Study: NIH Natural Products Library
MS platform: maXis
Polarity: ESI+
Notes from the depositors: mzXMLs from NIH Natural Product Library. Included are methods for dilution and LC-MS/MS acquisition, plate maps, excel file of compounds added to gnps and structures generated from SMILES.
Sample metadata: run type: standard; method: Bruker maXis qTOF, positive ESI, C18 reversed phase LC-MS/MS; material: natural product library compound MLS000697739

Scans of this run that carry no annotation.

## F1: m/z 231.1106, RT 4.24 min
112.995 -> I=692
129.952 -> I=1000
133.102 -> I=750
136.111 -> I=654
204.079 -> I=981
205.071 -> I=750
218.089 -> I=750
219.104 -> I=808
221.061 -> I=654
229.079 -> I=635

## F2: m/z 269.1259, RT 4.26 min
107.090 -> I=520
108.087 -> I=493
118.938 -> I=440
133.995 -> I=560
156.975 -> I=453
165.056 -> I=453
188.975 -> I=600
191.077 -> I=533
203.144 -> I=720
204.076 -> I=560
204.869 -> I=626
205.068 -> I=560
217.079 -> I=733
219.095 -> I=547
219.894 -> I=693
221.085 -> I=600
229.078 -> I=600
231.090 -> I=626
241.079 -> I=667
242.084 -> I=427
244.065 -> I=1000
245.071 -> I=626
248.092 -> I=493
256.102 -> I=480
258.089 -> I=840
259.087 -> I=586
260.083 -> I=547
260.090 -> I=493

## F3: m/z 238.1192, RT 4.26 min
98.096 -> I=1000
115.123 -> I=655
119.010 -> I=431
120.974 -> I=405
143.076 -> I=422
144.006 -> I=388
144.159 -> I=517
147.959 -> I=422
174.074 -> I=319
199.248 -> I=414
204.086 -> I=396
205.083 -> I=371
216.071 -> I=371
217.067 -> I=396
218.862 -> I=345
219.024 -> I=362
219.072 -> I=362
220.068 -> I=388
229.079 -> I=595
230.082 -> I=733
231.059 -> I=371
231.096 -> I=474
233.077 -> I=345
233.102 -> I=336

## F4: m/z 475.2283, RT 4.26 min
98.096 -> I=273
130.905 -> I=210
166.897 -> I=200
205.069 -> I=205
205.762 -> I=200
243.095 -> I=215
273.100 -> I=205
275.078 -> I=244
282.705 -> I=210
286.085 -> I=215
287.088 -> I=332
295.212 -> I=263
301.098 -> I=278
302.106 -> I=1000
303.105 -> I=581
314.101 -> I=278
318.097 -> I=200
333.121 -> I=761
334.135 -> I=312
336.990 -> I=229
340.889 -> I=268
344.119 -> I=200
351.136 -> I=654
359.144 -> I=215
360.163 -> I=210
361.124 -> I=205
458.227 -> I=210
475.233 -> I=298

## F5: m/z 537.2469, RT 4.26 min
137.000 -> I=678
173.799 -> I=489
174.128 -> I=1000
196.094 -> I=355
221.038 -> I=456
251.016 -> I=422
259.081 -> I=578
277.873 -> I=400
279.036 -> I=411
287.078 -> I=511
287.100 -> I=533
288.090 -> I=667
288.159 -> I=300
291.079 -> I=467
319.116 -> I=422
320.885 -> I=344
337.124 -> I=822
346.994 -> I=578
348.099 -> I=378
384.414 -> I=567
394.137 -> I=355
399.823 -> I=422
409.178 -> I=489
412.183 -> I=544
427.228 -> I=456
454.190 -> I=344
479.234 -> I=244
529.306 -> I=344

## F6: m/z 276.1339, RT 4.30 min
95.079 -> I=111
110.026 -> I=111
111.932 -> I=107
176.938 -> I=113
216.076 -> I=202
229.080 -> I=423
230.085 -> I=458
231.094 -> I=324
232.068 -> I=196
233.067 -> I=111
241.078 -> I=204
242.084 -> I=156
243.091 -> I=486
244.068 -> I=172
244.095 -> I=117
246.076 -> I=111
247.085 -> I=113
252.895 -> I=119
257.072 -> I=336
258.080 -> I=338
259.088 -> I=767
260.091 -> I=417
260.128 -> I=109
261.076 -> I=109
271.088 -> I=115
272.092 -> I=176
273.104 -> I=1000
274.107 -> I=239

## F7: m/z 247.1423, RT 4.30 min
121.992 -> I=326
136.049 -> I=217
136.113 -> I=1000
137.065 -> I=271
172.928 -> I=116
175.010 -> I=233

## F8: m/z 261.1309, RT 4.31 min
101.948 -> I=560
122.144 -> I=626
130.064 -> I=573
140.911 -> I=520
145.102 -> I=787
158.994 -> I=493
170.968 -> I=720
173.038 -> I=373
200.055 -> I=707
205.077 -> I=493
216.062 -> I=813
225.095 -> I=280
234.088 -> I=427
244.069 -> I=387
245.069 -> I=1000
245.833 -> I=307
247.130 -> I=467
255.895 -> I=480
259.088 -> I=493
261.130 -> I=720

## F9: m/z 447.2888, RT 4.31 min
133.086 -> I=250
200.105 -> I=250
220.133 -> I=229
243.294 -> I=306
323.077 -> I=208
342.308 -> I=201
356.794 -> I=264
371.165 -> I=299
434.158 -> I=326
445.205 -> I=201
447.295 -> I=1000

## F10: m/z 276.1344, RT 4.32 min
146.927 -> I=118
164.116 -> I=101
206.093 -> I=101
216.067 -> I=183
218.095 -> I=103
220.073 -> I=103
229.081 -> I=361
230.081 -> I=313
231.090 -> I=348
232.071 -> I=176
242.081 -> I=127
243.092 -> I=477
244.058 -> I=183
244.096 -> I=219
245.072 -> I=111
247.093 -> I=188
257.072 -> I=417
258.081 -> I=562
259.088 -> I=982
259.141 -> I=107
260.053 -> I=237
260.063 -> I=147
260.092 -> I=293
271.087 -> I=308
272.094 -> I=295
273.102 -> I=1000
274.079 -> I=149
274.108 -> I=198

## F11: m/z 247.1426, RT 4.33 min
109.026 -> I=168
114.965 -> I=211
121.088 -> I=179
130.062 -> I=105
134.062 -> I=195
134.983 -> I=290
136.113 -> I=1000
137.117 -> I=368
147.113 -> I=200
158.068 -> I=332
159.969 -> I=263
160.080 -> I=258
161.008 -> I=216
162.966 -> I=116
167.092 -> I=237
175.131 -> I=247
181.207 -> I=168
202.146 -> I=168
216.036 -> I=111
233.057 -> I=126
242.094 -> I=168

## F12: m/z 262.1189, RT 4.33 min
99.047 -> I=220
119.961 -> I=371
120.990 -> I=136
135.861 -> I=295
138.985 -> I=258
158.056 -> I=205
160.052 -> I=265
161.126 -> I=288
191.068 -> I=303
195.103 -> I=227
206.089 -> I=273
207.083 -> I=235
216.074 -> I=242
217.073 -> I=348
220.101 -> I=364
229.084 -> I=288
231.094 -> I=364
235.072 -> I=341
236.944 -> I=242
241.073 -> I=242
244.064 -> I=280
244.103 -> I=417
245.069 -> I=621
246.082 -> I=750
258.081 -> I=326
258.884 -> I=295
259.087 -> I=1000
260.092 -> I=205

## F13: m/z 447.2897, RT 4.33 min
114.863 -> I=86
139.055 -> I=175
181.011 -> I=44
210.101 -> I=117
240.921 -> I=108
254.909 -> I=108
256.889 -> I=73
259.070 -> I=117
275.166 -> I=114
277.058 -> I=143
282.872 -> I=111
287.085 -> I=124
288.098 -> I=102
289.095 -> I=76
300.895 -> I=89
310.036 -> I=117
313.211 -> I=48
337.030 -> I=51
341.043 -> I=168
347.272 -> I=86
350.879 -> I=70
389.272 -> I=102
445.280 -> I=92
447.292 -> I=1000

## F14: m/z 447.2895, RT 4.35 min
107.981 -> I=65
110.980 -> I=274
141.890 -> I=27
189.109 -> I=81
202.988 -> I=167
213.100 -> I=317
233.072 -> I=199
259.091 -> I=113
259.127 -> I=43
268.870 -> I=167
273.162 -> I=194
286.085 -> I=199
287.090 -> I=290
315.888 -> I=188
319.108 -> I=172
320.400 -> I=280
332.892 -> I=215
362.107 -> I=151
366.658 -> I=290
412.797 -> I=151
440.698 -> I=54
444.831 -> I=134
445.196 -> I=188
445.259 -> I=167
445.331 -> I=323
447.292 -> I=1000

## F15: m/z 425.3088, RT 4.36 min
160.072 -> I=467
189.098 -> I=300
190.112 -> I=478
191.112 -> I=500
198.905 -> I=533
203.050 -> I=600
217.098 -> I=1000
218.103 -> I=933
235.111 -> I=656
265.036 -> I=489
284.961 -> I=556
285.136 -> I=511
286.994 -> I=389
288.148 -> I=344
288.175 -> I=456
289.183 -> I=367
305.000 -> I=433
306.702 -> I=56
309.949 -> I=278
378.978 -> I=378
387.848 -> I=589
406.208 -> I=378
422.313 -> I=444
423.214 -> I=444

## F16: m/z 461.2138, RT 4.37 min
142.959 -> I=374
144.970 -> I=606
175.052 -> I=333
210.846 -> I=273
224.019 -> I=485
226.990 -> I=162
248.133 -> I=475
252.851 -> I=394
276.879 -> I=465
280.144 -> I=364
288.078 -> I=444
301.852 -> I=344
302.104 -> I=1000
303.110 -> I=576
306.835 -> I=71
306.894 -> I=293
313.209 -> I=323
331.217 -> I=384
333.110 -> I=354
333.139 -> I=455
351.136 -> I=263
375.993 -> I=283
379.288 -> I=323
388.185 -> I=374

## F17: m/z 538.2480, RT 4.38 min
138.874 -> I=260
155.962 -> I=267
170.971 -> I=349
172.063 -> I=267
172.116 -> I=431
173.122 -> I=274
174.130 -> I=1000
175.125 -> I=247
230.089 -> I=219
248.923 -> I=336
259.096 -> I=247
275.067 -> I=384
283.851 -> I=281
288.083 -> I=240
319.111 -> I=363
337.078 -> I=322
337.117 -> I=870
337.162 -> I=315
339.127 -> I=260
350.141 -> I=308
351.864 -> I=404
351.980 -> I=212
366.079 -> I=281
371.131 -> I=404
390.955 -> I=260
436.176 -> I=253
535.377 -> I=226
538.254 -> I=301

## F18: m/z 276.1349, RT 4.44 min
204.072 -> I=92
204.076 -> I=75
209.075 -> I=46
216.067 -> I=62
219.091 -> I=82
229.078 -> I=250
230.084 -> I=173
231.090 -> I=208
232.066 -> I=84
232.098 -> I=66
241.077 -> I=41
242.087 -> I=60
243.091 -> I=125
244.066 -> I=92
244.096 -> I=94
245.113 -> I=50
246.082 -> I=93
247.087 -> I=90
257.073 -> I=275
258.081 -> I=446
259.088 -> I=1000
260.092 -> I=143
270.085 -> I=68
271.087 -> I=169
272.096 -> I=253
273.103 -> I=523
274.074 -> I=58
274.108 -> I=181

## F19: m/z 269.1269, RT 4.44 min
151.057 -> I=90
193.209 -> I=55
204.080 -> I=119
205.080 -> I=83
206.073 -> I=54
213.810 -> I=54
216.070 -> I=132
220.098 -> I=64
229.080 -> I=107
230.082 -> I=232
231.091 -> I=286
233.073 -> I=90
233.106 -> I=68
235.087 -> I=55
237.965 -> I=57
241.079 -> I=97
242.086 -> I=72
243.090 -> I=86
244.065 -> I=398
245.069 -> I=130
246.086 -> I=82
249.077 -> I=69
251.975 -> I=56
258.079 -> I=386
259.088 -> I=1000
260.090 -> I=100
261.066 -> I=119

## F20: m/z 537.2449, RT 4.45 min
172.119 -> I=105
174.128 -> I=928
175.130 -> I=165
177.072 -> I=65
241.289 -> I=68
258.093 -> I=70
259.085 -> I=207
261.083 -> I=107
287.084 -> I=1000
288.086 -> I=284
300.063 -> I=85
313.840 -> I=69
319.113 -> I=288
320.111 -> I=74
322.130 -> I=72
337.119 -> I=207
338.117 -> I=108
346.123 -> I=188
347.106 -> I=119
348.088 -> I=77
350.107 -> I=68
365.113 -> I=80
383.144 -> I=92
430.184 -> I=95
437.167 -> I=118
454.198 -> I=73
519.241 -> I=68
537.252 -> I=400

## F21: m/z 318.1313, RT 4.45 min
95.011 -> I=164
95.948 -> I=179
149.060 -> I=203
149.924 -> I=169
176.043 -> I=203
177.054 -> I=314
178.051 -> I=92
187.045 -> I=203
195.913 -> I=155
205.051 -> I=1000
206.050 -> I=333
217.043 -> I=232
218.068 -> I=217
230.925 -> I=169
241.085 -> I=198
245.079 -> I=121
252.193 -> I=24
262.077 -> I=227
263.086 -> I=193
273.096 -> I=222
304.007 -> I=184
318.131 -> I=145

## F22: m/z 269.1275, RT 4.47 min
178.067 -> I=33
190.068 -> I=55
203.073 -> I=48
204.081 -> I=181
205.077 -> I=118
206.085 -> I=31
214.066 -> I=26
215.069 -> I=34
216.069 -> I=146
217.081 -> I=33
219.090 -> I=29
229.078 -> I=174
230.084 -> I=271
231.093 -> I=290
232.086 -> I=40
233.072 -> I=86
241.078 -> I=125
242.085 -> I=105
243.085 -> I=26
244.066 -> I=351
245.071 -> I=108
246.072 -> I=50
247.088 -> I=45
257.073 -> I=57
258.081 -> I=431
259.088 -> I=1000
260.092 -> I=201
261.066 -> I=133

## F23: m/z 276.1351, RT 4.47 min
126.140 -> I=109
144.018 -> I=112
153.020 -> I=105
198.106 -> I=128
205.091 -> I=126
207.911 -> I=153
229.075 -> I=262
230.088 -> I=438
231.090 -> I=401
232.068 -> I=118
241.076 -> I=155
242.086 -> I=172
243.090 -> I=275
244.066 -> I=302
244.091 -> I=128
247.085 -> I=289
257.072 -> I=200
258.078 -> I=430
259.034 -> I=116
259.087 -> I=668
260.068 -> I=112
260.091 -> I=316
271.089 -> I=155
272.096 -> I=477
272.811 -> I=109
273.101 -> I=1000
273.241 -> I=109
274.108 -> I=360

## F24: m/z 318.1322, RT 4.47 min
106.062 -> I=146
107.054 -> I=186
135.046 -> I=131
145.935 -> I=251
149.062 -> I=146
176.044 -> I=221
177.061 -> I=211
189.054 -> I=131
192.040 -> I=201
198.927 -> I=171
201.886 -> I=146
202.812 -> I=206
205.052 -> I=1000
205.128 -> I=146
205.197 -> I=65
206.050 -> I=181
207.023 -> I=201
207.048 -> I=261
217.049 -> I=186
236.148 -> I=191
244.061 -> I=206
245.066 -> I=186
260.992 -> I=141
262.067 -> I=507
301.990 -> I=50
302.098 -> I=196

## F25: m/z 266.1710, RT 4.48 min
97.917 -> I=96
122.977 -> I=105
129.955 -> I=108
133.027 -> I=94
162.874 -> I=92
165.056 -> I=84
177.074 -> I=84
178.102 -> I=91
203.081 -> I=85
204.086 -> I=235
205.073 -> I=240
215.059 -> I=96
220.094 -> I=84
229.076 -> I=223
230.085 -> I=192
230.116 -> I=94
231.089 -> I=244
232.106 -> I=84
233.070 -> I=134
241.078 -> I=145
242.085 -> I=239
243.099 -> I=94
244.065 -> I=427
244.100 -> I=106
258.083 -> I=562
259.088 -> I=1000
260.092 -> I=169
261.060 -> I=258

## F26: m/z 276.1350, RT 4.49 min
168.061 -> I=44
177.064 -> I=44
203.062 -> I=48
204.075 -> I=83
219.093 -> I=155
229.077 -> I=402
230.086 -> I=351
231.092 -> I=401
232.064 -> I=121
233.101 -> I=69
241.081 -> I=50
242.083 -> I=66
243.094 -> I=287
244.066 -> I=129
244.099 -> I=105
245.070 -> I=116
246.077 -> I=63
247.082 -> I=103
257.073 -> I=356
258.080 -> I=498
259.089 -> I=1000
260.058 -> I=88
260.091 -> I=247
271.087 -> I=169
272.056 -> I=49
272.095 -> I=250
273.103 -> I=862
274.106 -> I=205

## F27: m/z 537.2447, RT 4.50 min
107.067 -> I=416
153.092 -> I=299
172.114 -> I=285
174.128 -> I=810
205.941 -> I=416
210.225 -> I=380
258.084 -> I=380
259.082 -> I=343
260.092 -> I=394
270.086 -> I=307
287.084 -> I=482
288.089 -> I=584
289.095 -> I=613
292.149 -> I=285
319.108 -> I=285
337.115 -> I=1000
338.131 -> I=409
339.142 -> I=343
343.964 -> I=285
347.101 -> I=343
366.120 -> I=314
368.111 -> I=307
411.192 -> I=350
426.898 -> I=292
442.253 -> I=336
449.224 -> I=292
495.144 -> I=336
537.250 -> I=518

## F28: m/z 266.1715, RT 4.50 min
98.978 -> I=241
121.873 -> I=281
128.047 -> I=246
134.034 -> I=191
148.196 -> I=292
167.041 -> I=176
167.074 -> I=201
205.077 -> I=256
206.021 -> I=236
215.054 -> I=211
216.071 -> I=206
218.959 -> I=206
219.095 -> I=256
229.077 -> I=412
230.085 -> I=181
232.064 -> I=241
232.088 -> I=261
241.076 -> I=176
242.084 -> I=292
244.062 -> I=457
245.073 -> I=286
257.071 -> I=206
258.075 -> I=201
259.088 -> I=1000
260.084 -> I=191
260.108 -> I=417
261.070 -> I=553
263.076 -> I=241

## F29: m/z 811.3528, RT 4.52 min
160.037 -> I=180
175.123 -> I=247
250.974 -> I=225
261.111 -> I=427
262.138 -> I=354
368.103 -> I=157
387.205 -> I=230
394.112 -> I=219
434.971 -> I=287
468.066 -> I=163
494.869 -> I=163
497.818 -> I=247
510.810 -> I=180
551.185 -> I=163
560.249 -> I=208
562.159 -> I=242
568.002 -> I=202
573.249 -> I=1000
574.244 -> I=596
575.241 -> I=163
578.107 -> I=185
591.245 -> I=157
603.782 -> I=214
619.924 -> I=202
620.747 -> I=320
696.683 -> I=163
717.705 -> I=169
743.141 -> I=202

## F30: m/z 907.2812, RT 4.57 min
174.129 -> I=39
216.095 -> I=31
283.100 -> I=28
299.092 -> I=102
300.095 -> I=68
309.011 -> I=33
311.092 -> I=89
312.096 -> I=28
339.075 -> I=44
339.113 -> I=34
357.108 -> I=42
380.148 -> I=37
408.147 -> I=48
410.163 -> I=29
420.075 -> I=28
440.334 -> I=27
452.169 -> I=27
454.151 -> I=1000
454.292 -> I=33
455.153 -> I=324
457.160 -> I=37
488.080 -> I=28
499.116 -> I=28
551.260 -> I=40
573.248 -> I=40
615.034 -> I=31
735.523 -> I=37
741.011 -> I=27

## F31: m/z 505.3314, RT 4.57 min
174.128 -> I=165
228.106 -> I=84
255.068 -> I=79
261.118 -> I=84
265.056 -> I=104
266.065 -> I=84
267.056 -> I=79
282.093 -> I=88
285.066 -> I=90
299.097 -> I=211
299.137 -> I=77
302.102 -> I=124
303.085 -> I=79
305.004 -> I=88
311.089 -> I=134
322.230 -> I=90
329.108 -> I=79
340.022 -> I=86
373.054 -> I=102
378.947 -> I=81
388.982 -> I=120
454.165 -> I=77
456.097 -> I=90
462.238 -> I=79
464.852 -> I=91
492.120 -> I=82
493.282 -> I=93
505.338 -> I=1000

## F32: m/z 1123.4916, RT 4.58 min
256.262 -> I=30
285.960 -> I=28
386.102 -> I=29
450.166 -> I=29
476.150 -> I=28
484.179 -> I=38
498.114 -> I=42
499.115 -> I=30
510.470 -> I=30
531.575 -> I=31
541.209 -> I=33
551.410 -> I=33
557.225 -> I=29
573.076 -> I=66
573.128 -> I=30
573.246 -> I=1000
574.177 -> I=41
574.254 -> I=417
574.320 -> I=33
575.245 -> I=138
577.336 -> I=28
591.251 -> I=31
846.667 -> I=36
861.183 -> I=33
947.580 -> I=31
967.210 -> I=30
998.074 -> I=32
1093.729 -> I=39

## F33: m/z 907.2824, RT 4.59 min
128.067 -> I=24
298.088 -> I=21
299.093 -> I=127
300.092 -> I=40
301.095 -> I=24
311.091 -> I=84
380.151 -> I=50
381.152 -> I=29
454.151 -> I=1000
455.155 -> I=260
456.160 -> I=59

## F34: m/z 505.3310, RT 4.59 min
112.073 -> I=51
132.087 -> I=46
171.146 -> I=50
174.127 -> I=90
175.131 -> I=48
266.074 -> I=45
285.025 -> I=54
286.001 -> I=42
297.007 -> I=42
299.096 -> I=69
300.091 -> I=63
300.115 -> I=63
301.099 -> I=76
303.105 -> I=47
309.003 -> I=47
310.082 -> I=78
311.085 -> I=43
325.371 -> I=47
333.126 -> I=85
347.301 -> I=46
354.088 -> I=52
361.113 -> I=58
370.035 -> I=45
379.141 -> I=52
454.148 -> I=80
455.148 -> I=52
489.505 -> I=61
505.336 -> I=1000

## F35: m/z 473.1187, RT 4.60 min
136.009 -> I=451
148.048 -> I=434
172.029 -> I=369
200.105 -> I=492
207.232 -> I=385
212.183 -> I=492
226.067 -> I=361
271.760 -> I=377
284.022 -> I=385
295.068 -> I=410
299.090 -> I=1000
311.099 -> I=688
321.010 -> I=443
340.024 -> I=697
341.050 -> I=410
355.051 -> I=410
358.026 -> I=475
359.030 -> I=500
367.062 -> I=385
369.029 -> I=779
369.966 -> I=418
373.083 -> I=385
378.033 -> I=426
387.041 -> I=598
392.089 -> I=402
424.092 -> I=517
454.153 -> I=779
455.153 -> I=410

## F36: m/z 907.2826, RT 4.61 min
128.071 -> I=31
156.067 -> I=37
269.089 -> I=23
282.088 -> I=24
299.092 -> I=137
300.093 -> I=62
310.088 -> I=28
311.093 -> I=90
312.094 -> I=21
339.090 -> I=28
380.149 -> I=52
454.151 -> I=1000
455.154 -> I=375
456.161 -> I=104
457.167 -> I=23

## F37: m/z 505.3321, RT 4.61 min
137.058 -> I=45
138.059 -> I=44
174.127 -> I=120
209.066 -> I=42
227.968 -> I=49
268.087 -> I=59
287.090 -> I=59
296.067 -> I=47
299.085 -> I=93
300.110 -> I=76
301.104 -> I=46
310.090 -> I=45
314.069 -> I=49
328.899 -> I=51
329.025 -> I=52
347.895 -> I=56
357.102 -> I=44
360.138 -> I=52
380.188 -> I=53
451.154 -> I=60
454.149 -> I=119
455.151 -> I=53
464.084 -> I=50
476.997 -> I=50
478.119 -> I=44
495.056 -> I=56
496.208 -> I=47
505.335 -> I=1000

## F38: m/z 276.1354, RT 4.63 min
204.076 -> I=86
216.069 -> I=62
219.092 -> I=105
229.077 -> I=336
230.085 -> I=326
231.091 -> I=349
232.066 -> I=224
232.092 -> I=52
241.076 -> I=74
242.085 -> I=104
243.092 -> I=323
244.063 -> I=220
244.097 -> I=52
245.071 -> I=85
245.100 -> I=47
246.079 -> I=48
247.087 -> I=99
257.073 -> I=251
258.079 -> I=553
259.088 -> I=1000
260.059 -> I=92
260.091 -> I=190
261.066 -> I=49
271.087 -> I=173
272.094 -> I=194
273.104 -> I=852
274.071 -> I=99
274.106 -> I=249

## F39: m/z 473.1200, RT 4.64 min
114.062 -> I=268
197.017 -> I=314
201.047 -> I=261
214.981 -> I=261
242.050 -> I=314
269.036 -> I=333
273.096 -> I=314
281.929 -> I=301
284.065 -> I=549
299.090 -> I=1000
302.094 -> I=281
311.099 -> I=288
312.037 -> I=288
322.014 -> I=471
333.062 -> I=431
337.037 -> I=274
340.025 -> I=294
349.043 -> I=261
355.052 -> I=301
367.111 -> I=301
373.068 -> I=268
379.024 -> I=274
380.082 -> I=274
385.050 -> I=327
387.037 -> I=281
393.066 -> I=281
406.183 -> I=274
454.161 -> I=510

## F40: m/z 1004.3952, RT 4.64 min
168.828 -> I=141
172.111 -> I=188
174.128 -> I=595
191.159 -> I=98
281.137 -> I=120
352.132 -> I=149
360.124 -> I=120
362.120 -> I=107
378.129 -> I=100
415.189 -> I=122
425.858 -> I=105
470.053 -> I=102
498.097 -> I=173
498.124 -> I=246
533.227 -> I=115
535.132 -> I=98
550.867 -> I=98
551.263 -> I=1000
552.265 -> I=307
553.268 -> I=327
566.973 -> I=134
573.229 -> I=144
633.561 -> I=107
671.608 -> I=149
755.070 -> I=100
840.503 -> I=117
928.650 -> I=100
967.231 -> I=98

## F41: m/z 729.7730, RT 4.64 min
100.076 -> I=53
137.020 -> I=55
157.072 -> I=84
174.128 -> I=353
175.133 -> I=137
282.089 -> I=55
284.071 -> I=57
298.090 -> I=74
299.094 -> I=152
300.093 -> I=60
310.075 -> I=69
311.087 -> I=162
312.099 -> I=76
333.123 -> I=143
334.138 -> I=55
351.016 -> I=61
361.115 -> I=57
380.159 -> I=109
451.170 -> I=87
453.749 -> I=59
454.149 -> I=1000
455.151 -> I=389
456.149 -> I=74
550.064 -> I=61
551.263 -> I=542
552.266 -> I=363
553.278 -> I=88
554.264 -> I=66

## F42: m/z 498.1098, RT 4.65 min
128.076 -> I=553
156.066 -> I=330
160.036 -> I=479
160.077 -> I=404
174.129 -> I=489
178.067 -> I=383
229.093 -> I=542
237.063 -> I=362
248.923 -> I=553
259.092 -> I=415
284.085 -> I=627
287.078 -> I=532
295.194 -> I=266
299.040 -> I=447
299.090 -> I=1000
302.109 -> I=372
306.308 -> I=223
311.080 -> I=458
333.124 -> I=287
334.127 -> I=521
344.096 -> I=383
351.138 -> I=564
354.890 -> I=511
371.828 -> I=426
401.492 -> I=479
453.299 -> I=670
454.155 -> I=351
454.163 -> I=415

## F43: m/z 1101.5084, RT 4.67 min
120.880 -> I=29
124.016 -> I=25
150.893 -> I=25
158.838 -> I=33
174.127 -> I=423
175.130 -> I=82
249.749 -> I=26
333.126 -> I=45
334.129 -> I=32
351.136 -> I=78
351.169 -> I=31
353.136 -> I=26
361.122 -> I=28
361.131 -> I=26
363.118 -> I=25
375.780 -> I=24
379.128 -> I=59
409.749 -> I=27
467.657 -> I=25
468.200 -> I=30
550.680 -> I=44
551.266 -> I=1000
552.268 -> I=516
552.892 -> I=26
553.268 -> I=76
573.239 -> I=35
573.341 -> I=25
589.192 -> I=29

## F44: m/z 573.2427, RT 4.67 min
241.051 -> I=89
257.065 -> I=178
320.981 -> I=147
341.090 -> I=120
354.672 -> I=95
371.211 -> I=89
382.913 -> I=126
385.065 -> I=89
386.121 -> I=80
396.308 -> I=104
406.099 -> I=104
406.857 -> I=132
422.084 -> I=104
426.125 -> I=138
428.149 -> I=83
431.057 -> I=77
440.835 -> I=98
446.267 -> I=92
451.128 -> I=77
481.187 -> I=101
490.769 -> I=104
491.753 -> I=86
514.099 -> I=83
527.219 -> I=98
549.448 -> I=147
554.653 -> I=132
571.251 -> I=89
573.245 -> I=1000

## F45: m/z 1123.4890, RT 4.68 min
573.249 -> I=1000
574.250 -> I=410
575.254 -> I=106
591.253 -> I=22

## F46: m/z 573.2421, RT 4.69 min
105.040 -> I=564
259.073 -> I=818
287.052 -> I=436
301.133 -> I=673
369.029 -> I=382
369.116 -> I=564
377.294 -> I=200
390.121 -> I=691
392.861 -> I=709
406.653 -> I=91
412.995 -> I=873
420.863 -> I=909
436.409 -> I=218
440.004 -> I=473
461.220 -> I=309
492.084 -> I=309
492.120 -> I=891
499.120 -> I=636
499.223 -> I=236
511.180 -> I=618
528.221 -> I=709
551.251 -> I=1000

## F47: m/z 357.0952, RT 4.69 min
137.009 -> I=320
176.173 -> I=368
181.070 -> I=440
197.062 -> I=344
199.869 -> I=304
227.079 -> I=408
232.104 -> I=424
237.118 -> I=328
239.031 -> I=360
243.092 -> I=424
271.091 -> I=360
272.104 -> I=304
273.100 -> I=344
285.106 -> I=304
287.080 -> I=400
288.089 -> I=440
301.105 -> I=352
302.110 -> I=648
303.108 -> I=344
315.097 -> I=408
317.092 -> I=312
318.096 -> I=432
319.108 -> I=312
329.079 -> I=336
333.124 -> I=1000
351.140 -> I=320
352.149 -> I=520
357.091 -> I=512

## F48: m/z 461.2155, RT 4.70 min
171.870 -> I=195
214.894 -> I=152
215.960 -> I=144
230.088 -> I=195
250.180 -> I=148
256.070 -> I=173
265.205 -> I=177
271.087 -> I=267
272.088 -> I=148
287.073 -> I=271
301.093 -> I=534
302.104 -> I=1000
303.074 -> I=144
303.108 -> I=520
304.108 -> I=173
304.135 -> I=209
305.066 -> I=159
305.088 -> I=159
318.099 -> I=289
332.213 -> I=141
333.125 -> I=444
334.139 -> I=278
351.132 -> I=202
359.883 -> I=159
361.156 -> I=170
362.152 -> I=209
363.149 -> I=188
386.168 -> I=141

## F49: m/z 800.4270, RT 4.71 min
157.089 -> I=69
199.996 -> I=71
250.180 -> I=120
252.190 -> I=54
323.088 -> I=76
345.179 -> I=52
369.093 -> I=78
375.005 -> I=67
400.133 -> I=67
429.121 -> I=54
499.107 -> I=66
508.030 -> I=84
511.612 -> I=59
518.237 -> I=59
529.246 -> I=57
572.951 -> I=64
573.246 -> I=1000
574.249 -> I=157
575.248 -> I=121
576.247 -> I=56
577.085 -> I=67
577.615 -> I=62
579.247 -> I=56
581.558 -> I=61
624.233 -> I=78
683.164 -> I=54
784.011 -> I=57
796.470 -> I=56

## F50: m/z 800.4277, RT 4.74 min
115.035 -> I=281
146.093 -> I=204
156.945 -> I=133
250.183 -> I=148
350.435 -> I=219
358.355 -> I=179
374.050 -> I=148
400.125 -> I=179
401.041 -> I=173
417.138 -> I=184
422.010 -> I=148
473.832 -> I=209
484.208 -> I=158
495.959 -> I=240
498.102 -> I=153
499.120 -> I=291
505.762 -> I=163
534.952 -> I=173
540.749 -> I=219
552.962 -> I=138
553.781 -> I=138
573.238 -> I=1000
574.262 -> I=531
576.037 -> I=148
576.271 -> I=168
577.016 -> I=163
626.507 -> I=230
635.802 -> I=235

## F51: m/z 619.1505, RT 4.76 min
243.933 -> I=279
254.877 -> I=248
298.981 -> I=287
319.193 -> I=240
320.175 -> I=279
321.069 -> I=1000
322.077 -> I=651
323.070 -> I=163
325.108 -> I=101
339.207 -> I=155
344.225 -> I=279
411.075 -> I=372
447.226 -> I=302
456.040 -> I=295
481.990 -> I=155
486.457 -> I=217
497.187 -> I=318
497.227 -> I=209
513.017 -> I=217
559.383 -> I=333
576.087 -> I=39
613.267 -> I=256
